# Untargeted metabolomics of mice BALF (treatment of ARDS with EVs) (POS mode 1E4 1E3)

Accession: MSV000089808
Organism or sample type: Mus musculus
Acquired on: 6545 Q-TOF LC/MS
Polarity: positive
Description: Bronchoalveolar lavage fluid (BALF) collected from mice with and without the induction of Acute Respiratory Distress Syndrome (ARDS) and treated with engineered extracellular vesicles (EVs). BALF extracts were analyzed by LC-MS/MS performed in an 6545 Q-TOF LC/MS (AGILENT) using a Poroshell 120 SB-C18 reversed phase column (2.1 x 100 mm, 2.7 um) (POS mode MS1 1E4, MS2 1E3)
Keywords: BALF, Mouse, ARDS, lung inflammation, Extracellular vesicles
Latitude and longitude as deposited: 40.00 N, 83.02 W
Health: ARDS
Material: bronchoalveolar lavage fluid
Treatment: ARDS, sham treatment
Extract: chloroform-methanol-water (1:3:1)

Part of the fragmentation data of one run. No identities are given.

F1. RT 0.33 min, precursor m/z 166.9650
(56.9422 153) / (60.9859 156) / (72.9854 82) / (83.0860 141)
(84.9605 999) / (86.9536 102) / (90.9670 75) / (94.9596 125)
(98.9938 106) / (104.9546 143) / (104.9660 241) / (120.9528 666)
(136.9848 413) / (138.9626 87) / (139.9169 91) / (139.9439 129)
(148.9556 406) / (163.0634 131)

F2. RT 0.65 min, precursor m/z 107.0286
(61.0254 24) / (75.0008 62) / (77.0155 64) / (78.9966 82)
(84.9601 39) / (86.9923 35) / (88.9531 386) / (88.9906 108)
(89.0412 43) / (97.9589 158) / (107.0285 999)

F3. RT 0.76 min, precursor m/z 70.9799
(70.9809 274) / (71.0496 999) / (71.0841 60)

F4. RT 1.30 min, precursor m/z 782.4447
(96.9208 256) / (198.8591 271) / (254.8175 334) / (256.8217 931)
(314.7740 200) / (316.7719 292) / (370.7437 234) / (372.7400 521)
(374.7335 255) / (430.7000 704) / (432.6910 999) / (434.6967 619)
(476.6893 189) / (488.6567 712) / (492.6535 281) / (548.6124 295)
(550.6030 177) / (708.6695 197)

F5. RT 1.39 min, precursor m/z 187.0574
(70.0498 51) / (99.0453 103) / (122.9479 310) / (140.9233 151)
(145.0459 198) / (187.0590 999)

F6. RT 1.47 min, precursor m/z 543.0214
(80.9479 106) / (82.9449 81) / (164.9259 50) / (203.0539 77)
(365.1061 999) / (381.1022 45) / (386.8137 63) / (430.8047 112)
(448.8133 116)

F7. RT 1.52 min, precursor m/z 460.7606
(82.9480 126) / (116.0202 55) / (360.8782 85) / (414.7918 38)
(422.7350 101) / (422.7871 545) / (423.8845 36) / (424.7333 280)
(424.7857 681) / (424.8653 273) / (442.7693 107) / (442.8386 57)
(460.7625 999)

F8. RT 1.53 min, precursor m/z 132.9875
(84.9599 22) / (87.0592 7) / (132.9877 999)

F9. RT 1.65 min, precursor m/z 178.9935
(62.9826 999) / (89.0005 372) / (97.0883 607) / (98.9745 440)
(102.9461 381) / (131.0650 55) / (132.9897 154) / (142.9481 172)
(160.9788 372)

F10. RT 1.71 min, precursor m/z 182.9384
(136.9315 999) / (182.9379 761)

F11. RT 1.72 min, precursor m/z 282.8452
(112.8936 39) / (164.9299 321) / (166.0138 26) / (222.8870 77)
(236.9136 19) / (244.8725 25) / (246.8615 58) / (250.9621 18)
(264.8806 113) / (264.9052 27) / (265.1461 25) / (282.8430 999)

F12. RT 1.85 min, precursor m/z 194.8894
(82.9431 123) / (135.0024 998) / (137.0067 110) / (171.9825 192)
(176.9390 213) / (194.8911 999)

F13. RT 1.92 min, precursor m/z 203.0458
(56.9647 86) / (60.0826 148) / (72.0421 124) / (85.0147 382)
(85.0277 999) / (94.9976 438) / (100.0755 54) / (111.0266 75)
(113.0195 370) / (129.0414 191) / (131.0173 55) / (135.0012 91)
(139.0229 990) / (144.1012 136) / (164.9303 66) / (167.0150 89)
(198.9002 47)

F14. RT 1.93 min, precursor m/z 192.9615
(80.9484 66) / (135.0034 956) / (174.9921 58) / (192.9615 999)

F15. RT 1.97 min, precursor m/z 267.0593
(56.9614 78) / (58.9605 512) / (80.9462 124) / (84.9590 302)
(102.9958 655) / (104.9907 215) / (118.9684 229) / (129.9902 157)
(130.9933 239) / (150.9733 370) / (158.9189 487) / (173.0153 537)
(174.9932 154) / (175.0151 352) / (176.9266 606) / (176.9998 354)
(202.9398 282) / (267.0583 999)

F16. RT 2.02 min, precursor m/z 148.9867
(57.0309 54) / (58.9543 381) / (72.9866 754) / (75.0003 88)
(84.9585 999) / (87.0420 262) / (88.9822 181) / (90.9956 53)
(93.0117 382) / (94.9986 213) / (102.9426 89) / (102.9786 958)
(102.9966 338) / (119.0093 376) / (130.9978 81) / (132.0182 117)
(148.9860 380)

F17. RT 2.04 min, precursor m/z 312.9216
(82.9438 36) / (135.0058 42) / (196.8615 26) / (215.0153 63)
(222.8882 503) / (254.8259 54) / (254.9030 57) / (266.9142 50)
(274.8290 29) / (274.9162 36) / (274.9441 94) / (276.8211 29)
(276.9446 148) / (276.9851 21) / (294.8741 47) / (294.8928 29)
(294.9398 84) / (312.9196 999)

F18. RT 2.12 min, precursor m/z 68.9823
(68.9953 999) / (69.0730 602)

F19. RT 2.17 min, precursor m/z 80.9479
(50.9711 11) / (80.9479 999)

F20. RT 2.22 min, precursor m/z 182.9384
(130.9545 183) / (136.9314 999) / (164.8991 119) / (164.9617 69)
(182.9366 608)

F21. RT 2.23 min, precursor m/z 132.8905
(69.0682 50) / (76.9271 111) / (86.9505 118) / (88.9676 430)
(101.0084 999) / (114.9908 547) / (115.0759 152) / (132.8898 933)

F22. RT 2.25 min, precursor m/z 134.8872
(77.0228 62) / (78.9964 168) / (84.9598 687) / (88.9523 424)
(88.9777 141) / (103.0098 275) / (106.9894 316) / (107.0302 264)
(111.9685 104) / (116.9851 999) / (128.9807 49) / (134.8860 629)

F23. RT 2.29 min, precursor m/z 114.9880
(55.0526 186) / (56.9428 95) / (68.9821 999) / (68.9971 628)
(69.0336 184) / (75.0038 221) / (84.9573 361)

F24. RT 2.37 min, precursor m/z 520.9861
(96.9980 156) / (124.9908 584) / (125.9955 132) / (127.0045 191)
(168.9830 267) / (177.0225 136) / (186.9906 805) / (211.0245 293)
(213.0082 217) / (230.9838 821) / (266.9617 249) / (317.0182 379)
(318.9973 367) / (328.9594 261) / (342.9972 146) / (405.0003 999)
(405.9922 162) / (423.0101 485)

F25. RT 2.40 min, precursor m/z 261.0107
(67.0014 269) / (68.9806 312) / (82.9986 271) / (83.0341 971)
(86.9930 250) / (101.0076 332) / (109.0136 583) / (115.9940 471)
(125.0061 181) / (127.0229 999) / (129.0019 403) / (147.9911 390)
(153.0036 252) / (155.0178 451) / (171.0152 236) / (179.9971 304)
(180.9983 719) / (191.0028 312)

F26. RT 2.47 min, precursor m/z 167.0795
(96.9883 60) / (98.9761 92) / (100.9932 167) / (102.0563 84)
(102.9410 189) / (113.9402 55) / (119.0084 157) / (120.9532 999)
(122.9659 128) / (148.9567 42) / (152.0643 116) / (167.0790 648)

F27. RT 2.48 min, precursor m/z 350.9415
(132.8899 199) / (136.9307 138) / (158.9126 999) / (170.0361 192)
(176.8927 172) / (176.9204 208) / (218.9263 200) / (228.9204 343)
(234.9052 183) / (246.9277 602) / (252.9331 129) / (260.9093 195)
(260.9370 157) / (270.9313 172) / (270.9460 250) / (278.8565 127)
(314.9120 178) / (332.8615 146)

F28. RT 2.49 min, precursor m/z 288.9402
(67.0526 202) / (80.9500 137) / (124.0621 205) / (135.9728 370)
(144.9189 69) / (148.9535 999) / (169.0343 424) / (182.9612 346)
(187.0472 232) / (192.9421 910) / (196.8562 68) / (208.9732 134)
(238.8972 250) / (252.9040 60) / (252.9548 291) / (270.9182 73)
(270.9916 308)

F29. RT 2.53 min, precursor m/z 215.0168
(84.9611 225) / (136.9321 999) / (136.9623 41) / (215.0151 590)

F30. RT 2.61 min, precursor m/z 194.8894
(83.0191 28) / (84.9568 130) / (144.1887 19) / (158.9329 82)
(158.9629 6) / (160.8881 86) / (162.9450 11) / (176.9061 48)
(178.9135 85) / (194.8927 999)

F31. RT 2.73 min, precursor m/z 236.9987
(62.9791 191) / (74.9281 54) / (80.9489 83) / (84.9618 61)
(103.0131 68) / (132.9874 999) / (174.9485 79) / (175.0215 220)
(186.8279 316) / (190.9431 212) / (200.7963 81) / (205.0089 144)
(218.9366 352)

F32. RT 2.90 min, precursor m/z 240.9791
(118.9189 135) / (126.0650 46) / (136.9316 999) / (172.9370 59)
(204.9508 68)

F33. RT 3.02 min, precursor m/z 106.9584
(74.9318 999) / (77.0185 486) / (78.9524 59) / (87.9427 72)
(88.9528 324) / (88.9910 58) / (89.0195 177) / (89.0611 81)
(93.0117 57) / (106.9579 636)

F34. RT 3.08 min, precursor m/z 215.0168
(84.9585 196) / (86.9899 265) / (120.9627 49) / (122.9609 58)
(134.9075 58) / (136.9304 999) / (140.1453 121) / (140.9158 125)
(147.0402 59) / (152.8614 79) / (154.9395 190) / (168.9474 111)
(176.9203 140) / (178.9756 94) / (182.9366 301) / (186.9279 96)
(196.8630 152) / (196.8955 281)

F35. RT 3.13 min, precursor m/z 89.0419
(56.9650 58) / (57.0161 63) / (59.0314 999) / (60.9513 85)
(60.9847 125) / (70.9800 121) / (84.9599 47) / (89.0414 52)

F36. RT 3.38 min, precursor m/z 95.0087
(58.9548 22) / (64.9970 184) / (75.0003 50) / (76.9294 94)
(76.9628 93) / (76.9964 14) / (93.0686 14) / (95.0089 999)

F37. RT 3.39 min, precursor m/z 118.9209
(62.9453 49) / (62.9815 98) / (68.9811 81) / (84.9597 99)
(86.9619 153) / (90.9027 66) / (90.9760 50) / (100.9306 58)
(101.0083 999) / (102.9577 104) / (109.9848 94) / (114.9846 44)
(118.9215 768)

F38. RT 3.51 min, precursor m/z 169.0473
(125.9243 28) / (136.9317 470) / (136.9872 20) / (150.8994 24)
(151.0376 39) / (169.0474 999)

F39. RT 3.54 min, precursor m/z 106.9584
(74.9308 999) / (75.0033 47) / (77.0174 505) / (78.9524 51)
(78.9959 81) / (88.9525 288) / (88.9879 78) / (89.0211 102)
(93.0108 58) / (97.9577 124) / (106.9573 440)

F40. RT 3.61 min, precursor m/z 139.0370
(74.9319 999) / (120.9494 644) / (121.0045 483)

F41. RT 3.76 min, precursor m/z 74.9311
(50.9694 20) / (57.0339 85) / (62.0742 6) / (74.9312 999)

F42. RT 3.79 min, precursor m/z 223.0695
(76.9278 194) / (84.9587 150) / (88.9628 602) / (94.9780 169)
(118.9204 193) / (128.9391 134) / (130.8815 210) / (134.0977 209)
(145.0264 580) / (163.0363 999) / (169.0833 289) / (172.9310 211)
(186.9709 86) / (187.0925 289) / (190.9390 119) / (191.0511 144)
(194.8794 120) / (204.8914 373)

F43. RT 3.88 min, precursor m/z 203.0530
(56.9641 754) / (58.9601 411) / (88.9522 197) / (108.9952 170)
(122.9674 250) / (129.0023 200) / (132.9970 162) / (134.9434 150)
(136.9843 212) / (138.9261 170) / (139.0062 370) / (142.1404 226)
(142.9502 181) / (152.9821 999) / (157.0177 965) / (170.9937 313)
(171.0621 254) / (203.0533 311)

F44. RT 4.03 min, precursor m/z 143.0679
(51.9380 243) / (79.0506 358) / (83.0079 999) / (94.9792 48)
(110.9774 239) / (122.9161 203) / (124.9282 136) / (125.0679 988)
(125.1030 67) / (136.9269 158) / (138.9352 736) / (138.9788 59)

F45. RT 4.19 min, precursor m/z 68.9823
(56.9637 999)

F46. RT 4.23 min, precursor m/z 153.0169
(58.9423 215) / (75.0024 521) / (84.9565 559) / (88.9515 245)
(90.9949 930) / (102.9305 42) / (104.9545 253) / (105.0123 354)
(107.0270 399) / (120.9526 752) / (121.0041 999) / (122.9644 441)
(123.0977 140) / (134.9404 820) / (136.0409 233) / (138.9606 303)

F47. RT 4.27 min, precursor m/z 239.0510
(57.0679 112) / (84.9586 68) / (100.0349 207) / (118.9858 152)
(124.9556 118) / (143.0419 999) / (160.9335 96) / (161.0191 51)
(179.0116 80) / (180.9089 76) / (188.8250 48) / (188.9077 77)
(189.0152 186) / (202.9567 50) / (210.9632 114) / (211.1747 44)
(220.9163 123)

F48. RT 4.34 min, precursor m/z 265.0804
(74.9303 426) / (80.9465 612) / (84.9596 406) / (121.0047 582)
(149.0332 999) / (178.9318 255) / (200.8036 129) / (200.9138 431)
(200.9390 119) / (206.8908 237) / (210.8553 108) / (210.9291 628)
(246.8386 229) / (246.9086 317)

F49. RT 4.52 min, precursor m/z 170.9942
(56.9655 40) / (84.9612 44) / (120.9520 19) / (124.9288 59)
(125.0580 53) / (134.9417 247) / (135.0257 34) / (138.9633 26)
(138.9829 81) / (139.0154 37) / (139.9636 30) / (142.9486 36)
(144.0110 49) / (152.9801 230) / (153.0311 37) / (153.0550 17)
(170.9911 999)

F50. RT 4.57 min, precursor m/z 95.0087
(64.9991 14) / (75.0036 17) / (76.9282 106) / (76.9972 161)
(80.9929 47) / (84.9607 64) / (92.9915 38) / (95.0087 999)

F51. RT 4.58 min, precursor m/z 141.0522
(64.9463 66) / (71.0461 30) / (76.9269 61) / (76.9998 29)
(82.9438 20) / (84.9566 33) / (90.9784 15) / (99.0820 66)
(108.9553 162) / (109.0225 42) / (112.9890 55) / (122.9304 52)
(123.0024 18) / (126.9720 24) / (141.0526 999)

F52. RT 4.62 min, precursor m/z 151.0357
(83.0196 32) / (118.9725 29) / (119.0109 32) / (120.9904 25)
(122.9491 69) / (122.9761 34) / (123.0093 47) / (132.8908 157)
(132.9557 43) / (133.0260 294) / (134.9408 39) / (151.0364 999)

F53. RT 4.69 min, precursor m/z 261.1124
(80.9480 74) / (84.9608 153) / (86.0949 69) / (127.0253 84)
(143.0425 50) / (147.9611 69) / (156.8887 91) / (162.9865 67)
(188.8961 113) / (196.8609 42) / (216.9216 43) / (217.1067 89)
(225.0895 56) / (228.9340 71) / (242.8710 54) / (242.9576 61)
(243.1039 125) / (261.1125 999)

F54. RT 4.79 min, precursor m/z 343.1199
(82.9450 83) / (84.9605 58) / (96.9971 51) / (157.0848 79)
(173.0492 483) / (181.0457 41) / (201.0040 46) / (209.0260 999)
(242.9055 47) / (249.0620 41) / (249.1037 123) / (256.8795 54)
(274.8860 61) / (279.0125 44) / (307.1400 400) / (307.2058 54)
(310.9752 78)

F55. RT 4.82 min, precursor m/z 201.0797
(70.9795 47) / (74.0596 102) / (84.9602 40) / (86.9678 50)
(88.9483 57) / (107.0171 83) / (112.0742 64) / (116.9316 64)
(118.9202 82) / (136.9315 999) / (168.9560 119)

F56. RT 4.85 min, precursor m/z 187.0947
(80.9497 93) / (82.9505 90) / (84.9601 234) / (100.1135 216)
(118.9214 106) / (124.9609 82) / (136.9310 999) / (138.9111 189)
(138.9812 348) / (139.0038 68) / (140.9264 104) / (147.9149 145)
(148.9583 66) / (152.9041 72) / (163.8809 67) / (168.8787 108)
(169.8828 74) / (187.0950 369)

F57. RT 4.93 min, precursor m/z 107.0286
(59.0072 478) / (59.0301 96) / (60.9551 71) / (60.9849 91)
(70.9831 89) / (74.9308 895) / (75.0024 999) / (77.0078 44)
(88.9530 144) / (89.0191 307)

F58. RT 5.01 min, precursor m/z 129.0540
(53.0033 159) / (55.0531 360) / (56.9413 494) / (56.9643 477)
(60.9473 350) / (68.9823 333) / (68.9953 499) / (79.0143 184)
(82.9885 177) / (83.0070 105) / (84.9590 834) / (85.0143 127)
(87.9441 315) / (97.0047 999) / (109.0252 180) / (111.0418 480)
(115.0121 191) / (118.9196 138)

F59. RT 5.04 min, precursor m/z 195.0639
(59.0475 62) / (63.9128 10) / (80.9431 16) / (84.9607 92)
(98.9830 15) / (122.0592 34) / (130.9662 61) / (130.9857 10)
(148.9995 61) / (153.8890 21) / (162.9476 5) / (162.9948 30)
(174.9680 46) / (176.9621 49) / (176.9957 34) / (177.0315 57)
(195.0645 999)

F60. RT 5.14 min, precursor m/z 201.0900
(80.9473 118) / (84.9589 154) / (118.9194 94) / (121.0976 87)
(124.9664 60) / (136.9303 999) / (140.9377 60) / (140.9604 48)
(144.9619 80) / (151.0126 72) / (152.9000 88) / (156.8596 46)
(168.8581 52) / (168.9553 58) / (180.9660 52) / (201.0863 42)
